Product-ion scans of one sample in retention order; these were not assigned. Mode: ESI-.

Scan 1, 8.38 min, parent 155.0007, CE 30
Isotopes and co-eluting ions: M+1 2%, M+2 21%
>25%: 59.013

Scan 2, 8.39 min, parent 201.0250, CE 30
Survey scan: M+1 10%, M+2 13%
>25%: 59.013 201.025
<25%: 157.035

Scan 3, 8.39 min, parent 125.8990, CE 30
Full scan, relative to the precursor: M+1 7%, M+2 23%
>25%: 125.899
<25%: 125.925 125.988 125.994

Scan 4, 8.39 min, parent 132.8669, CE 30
>25%: 132.867
<25%: 132.768 132.895 132.969

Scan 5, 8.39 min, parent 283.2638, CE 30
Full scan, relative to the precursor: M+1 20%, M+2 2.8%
>25%: 283.264
<25%: 59.013 130.086 201.025 222.981

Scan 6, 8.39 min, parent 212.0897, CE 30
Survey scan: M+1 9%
>25%: 130.086
<25%: 114.935

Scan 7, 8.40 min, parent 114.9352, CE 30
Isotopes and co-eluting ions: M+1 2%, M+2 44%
>25%: 114.935
<25%: 71.049

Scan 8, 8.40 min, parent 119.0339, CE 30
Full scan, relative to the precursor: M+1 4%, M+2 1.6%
>25%: 61.987 79.956
<25%: 94.029 103.019

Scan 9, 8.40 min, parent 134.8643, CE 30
>25%: 134.865
<25%: 134.836 134.894 134.969 135.030 135.050

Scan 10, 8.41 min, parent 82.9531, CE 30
>25%: 82.953
<25%: 55.018 66.958

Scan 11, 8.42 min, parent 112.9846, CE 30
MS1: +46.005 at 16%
>25%: 68.995
<25%: 112.984

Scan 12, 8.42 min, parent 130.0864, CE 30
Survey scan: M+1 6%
>25%: 130.086
<25%: 84.081

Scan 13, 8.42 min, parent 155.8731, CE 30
>25%: 57.975 59.013 155.873
<25%: 60.016 112.921

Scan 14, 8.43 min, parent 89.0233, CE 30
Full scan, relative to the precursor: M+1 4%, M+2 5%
>25%: 89.023
<25%: 71.013 85.888 87.008

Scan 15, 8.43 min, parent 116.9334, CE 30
>25%: 116.933
<25%: 71.049 73.028 90.017 99.925

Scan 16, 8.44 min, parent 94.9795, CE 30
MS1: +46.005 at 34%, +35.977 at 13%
>25%: 76.969 94.980

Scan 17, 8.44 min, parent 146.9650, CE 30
>25%: 61.987
<25%: 57.975

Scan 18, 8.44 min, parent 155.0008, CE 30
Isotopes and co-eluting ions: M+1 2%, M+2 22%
>25%: 59.013

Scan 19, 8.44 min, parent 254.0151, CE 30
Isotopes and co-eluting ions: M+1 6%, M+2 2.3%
>25%: 61.987

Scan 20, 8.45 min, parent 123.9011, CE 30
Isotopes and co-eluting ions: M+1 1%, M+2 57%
>25%: 123.901
<25%: 123.812 123.988

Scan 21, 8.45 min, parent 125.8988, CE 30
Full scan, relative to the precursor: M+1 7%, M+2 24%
>25%: 125.899

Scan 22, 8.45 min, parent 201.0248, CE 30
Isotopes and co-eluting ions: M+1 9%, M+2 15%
>25%: 59.013 201.025
<25%: 157.035

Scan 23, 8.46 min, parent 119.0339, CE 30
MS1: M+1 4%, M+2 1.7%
>25%: 61.987 79.956 94.029
<25%: 93.033 98.103 110.065

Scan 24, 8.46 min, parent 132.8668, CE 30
>25%: 132.867
<25%: 132.969

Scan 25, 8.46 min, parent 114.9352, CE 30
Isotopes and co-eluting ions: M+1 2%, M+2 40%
>25%: 114.935
<25%: 114.856 114.957 115.029

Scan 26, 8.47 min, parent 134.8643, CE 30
>25%: 134.865
<25%: 134.963 134.970 135.030 135.044 135.050

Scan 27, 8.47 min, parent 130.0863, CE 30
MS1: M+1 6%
>25%: 130.086
<25%: 129.989 130.180

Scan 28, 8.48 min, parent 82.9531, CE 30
>25%: 82.953
<25%: 66.958

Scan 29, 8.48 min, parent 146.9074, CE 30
>25%: 61.987
<25%: 57.975 146.907

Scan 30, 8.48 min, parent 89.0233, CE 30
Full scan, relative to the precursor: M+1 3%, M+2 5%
>25%: 89.023
<25%: 62.003 71.013 87.008

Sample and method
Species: Mus musculus
Instrument: Thermo Q Exactive HF-X Orbitrap
Sample: extract: acetonitrile/methanol/water 4/4/2; genotype: wild type; method: HILIC negative mode; material: Liver; treatment: fed (control)
Study: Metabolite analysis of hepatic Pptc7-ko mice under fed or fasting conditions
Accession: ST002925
